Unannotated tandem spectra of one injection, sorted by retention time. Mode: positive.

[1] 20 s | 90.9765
77.0087 (3.8)
79.0180 (59.1)
79.0358 (9.1)
80.0345 (40.5)
81.0333 (100.0)
82.0139 (24.4)
84.0114 (44.3)
88.0231 (35.3)
89.0398 (2.2)
90.9764 (9.4)

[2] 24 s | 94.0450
79.0417 (2.6)
80.0345 (17.4)
82.0138 (100.0)
83.0144 (6.9)

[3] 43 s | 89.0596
87.0042 (100.0)
89.0596 (68.4)

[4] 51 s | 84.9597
84.9597 (100.0)
85.0286 (14.6)
85.0398 (20.2)
85.0474 (18.0)
85.0648 (3.4)
85.0761 (9.6)
85.0843 (2.5)

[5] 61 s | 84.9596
84.9112 (2.2)
84.9597 (100.0)
85.0286 (19.9)
85.0396 (23.1)
85.0472 (20.9)
85.0646 (3.2)
85.0763 (19.5)

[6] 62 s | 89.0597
87.0040 (100.0)
89.0597 (39.6)

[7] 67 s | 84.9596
84.9124 (2.1)
84.9598 (100.0)
85.0286 (17.9)
85.0397 (21.1)
85.0473 (25.9)
85.0650 (8.1)
85.0760 (18.0)

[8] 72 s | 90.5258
77.1079 (3.9)
79.0179 (100.0)
88.0231 (63.1)

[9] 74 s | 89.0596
87.0040 (100.0)
89.0596 (76.0)

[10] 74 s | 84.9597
84.9111 (1.8)
84.9597 (100.0)
85.0283 (14.9)
85.0395 (18.2)
85.0475 (21.3)
85.0649 (7.3)
85.0760 (14.7)

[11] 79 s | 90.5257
79.0180 (100.0)
88.0232 (58.1)

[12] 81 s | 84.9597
84.9598 (100.0)
85.0285 (8.9)
85.0397 (17.2)
85.0474 (18.3)
85.0650 (3.8)
85.0760 (12.3)
85.0842 (1.9)

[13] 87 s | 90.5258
79.0180 (100.0)
88.0231 (62.5)

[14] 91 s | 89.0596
87.0041 (58.9)
89.0598 (100.0)

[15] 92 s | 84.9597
84.9598 (100.0)
85.0285 (10.9)
85.0397 (24.1)
85.0475 (26.2)
85.0647 (3.3)
85.0761 (16.8)

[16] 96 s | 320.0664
84.9598 (100.0)
102.9702 (25.4)
120.9807 (12.7)
279.0385 (3.6)
297.0500 (37.8)
315.0605 (16.7)

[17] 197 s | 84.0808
84.0445 (100.0)
84.0558 (13.3)
84.0808 (30.4)

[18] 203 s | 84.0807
80.8918 (7.4)
84.0807 (100.0)

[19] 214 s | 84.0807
79.9015 (5.2)
84.0808 (100.0)

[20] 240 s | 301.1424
91.8998 (4.9)
109.0282 (5.5)
109.0437 (4.1)
109.0646 (6.3)
113.0384 (4.4)
123.0435 (5.1)
137.0592 (6.7)
151.0750 (7.2)
165.0907 (22.4)
240.2317 (100.0)
259.0970 (19.9)
301.1429 (85.6)

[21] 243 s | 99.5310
81.0447 (26.1)
82.0288 (37.3)
82.0651 (57.7)
83.0491 (33.5)
83.0856 (100.0)

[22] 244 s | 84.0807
84.0444 (100.0)
84.0808 (16.6)

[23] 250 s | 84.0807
84.0444 (100.0)
84.0554 (13.3)
84.0807 (17.6)

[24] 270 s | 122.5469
79.0181 (100.0)
88.0232 (66.5)
97.0285 (2.9)

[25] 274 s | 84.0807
84.0445 (100.0)
84.0809 (22.9)

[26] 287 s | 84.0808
84.0445 (100.0)
84.0557 (13.0)
84.0807 (15.0)

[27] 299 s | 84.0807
78.5582 (7.7)
84.0808 (100.0)

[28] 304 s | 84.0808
84.0445 (100.0)
84.0557 (20.2)
84.0809 (21.4)

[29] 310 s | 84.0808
84.0445 (100.0)
84.0556 (21.2)
84.0808 (29.0)

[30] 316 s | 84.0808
76.9407 (8.3)
84.0810 (100.0)

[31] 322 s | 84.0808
84.0445 (100.0)
84.0554 (19.3)
84.0809 (33.7)

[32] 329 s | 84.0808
84.0445 (100.0)
84.0557 (17.7)
84.0811 (29.1)

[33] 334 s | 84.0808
84.0445 (100.0)
84.0558 (17.7)
84.0810 (29.6)

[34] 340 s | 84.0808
80.0000 (8.4)
84.0810 (100.0)

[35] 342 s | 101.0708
85.0187 (4.7)
101.0709 (100.0)

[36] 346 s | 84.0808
84.0446 (100.0)
84.0557 (21.9)
84.0809 (34.4)

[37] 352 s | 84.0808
84.0445 (100.0)
84.0558 (23.1)
84.0809 (40.8)

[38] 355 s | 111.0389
83.0602 (15.5)
88.0043 (80.0)
94.0288 (57.7)
97.0096 (100.0)

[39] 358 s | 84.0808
75.0068 (8.0)
84.0808 (100.0)

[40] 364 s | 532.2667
263.0464 (13.8)
319.1090 (31.2)
375.1719 (68.0)
431.2343 (24.0)
487.2968 (16.5)
532.2656 (100.0)

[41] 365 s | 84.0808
84.0445 (100.0)
84.0557 (19.2)
84.0809 (31.9)

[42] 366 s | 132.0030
86.0964 (23.1)
88.0042 (13.7)
90.9766 (100.0)
97.0096 (11.5)
98.0073 (3.8)
115.9640 (5.4)

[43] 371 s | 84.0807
84.0445 (100.0)
84.0558 (38.3)
84.0809 (59.2)

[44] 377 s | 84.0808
81.2051 (9.7)
84.0809 (100.0)

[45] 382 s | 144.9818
100.0756 (2.2)
100.1120 (16.3)
103.9554 (10.9)
121.9661 (100.0)
144.9820 (7.5)

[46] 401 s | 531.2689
91.0541 (4.0)
119.0854 (100.0)
133.0647 (11.9)
200.9520 (4.2)

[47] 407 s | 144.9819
100.1120 (15.8)
103.9555 (10.7)
121.9661 (100.0)
144.9820 (7.2)

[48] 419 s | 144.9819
100.1120 (18.6)
103.9555 (10.4)
121.9661 (100.0)
144.9821 (7.3)

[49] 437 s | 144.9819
100.1120 (16.7)
103.9555 (10.2)
121.9661 (100.0)
144.9820 (8.1)

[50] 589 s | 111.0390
77.9991 (6.0)
79.0180 (9.0)
83.0605 (4.1)
87.0041 (100.0)
88.0042 (91.8)
90.9476 (9.0)
94.0285 (3.9)
96.0093 (11.5)
97.0095 (62.7)
99.0136 (11.1)
106.0147 (3.7)
108.9582 (4.3)

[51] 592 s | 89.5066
75.4965 (3.5)
87.0041 (100.0)

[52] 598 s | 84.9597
84.9115 (4.4)
84.9598 (100.0)
85.0397 (21.4)
85.0478 (11.7)
85.0762 (19.3)

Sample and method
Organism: Homo sapiens
Instrument: Q Exactive
Preparation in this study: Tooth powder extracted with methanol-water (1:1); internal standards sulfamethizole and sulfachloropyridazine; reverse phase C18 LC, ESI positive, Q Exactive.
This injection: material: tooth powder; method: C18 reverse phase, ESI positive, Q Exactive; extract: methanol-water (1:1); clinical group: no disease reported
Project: phase2 1000 teeth
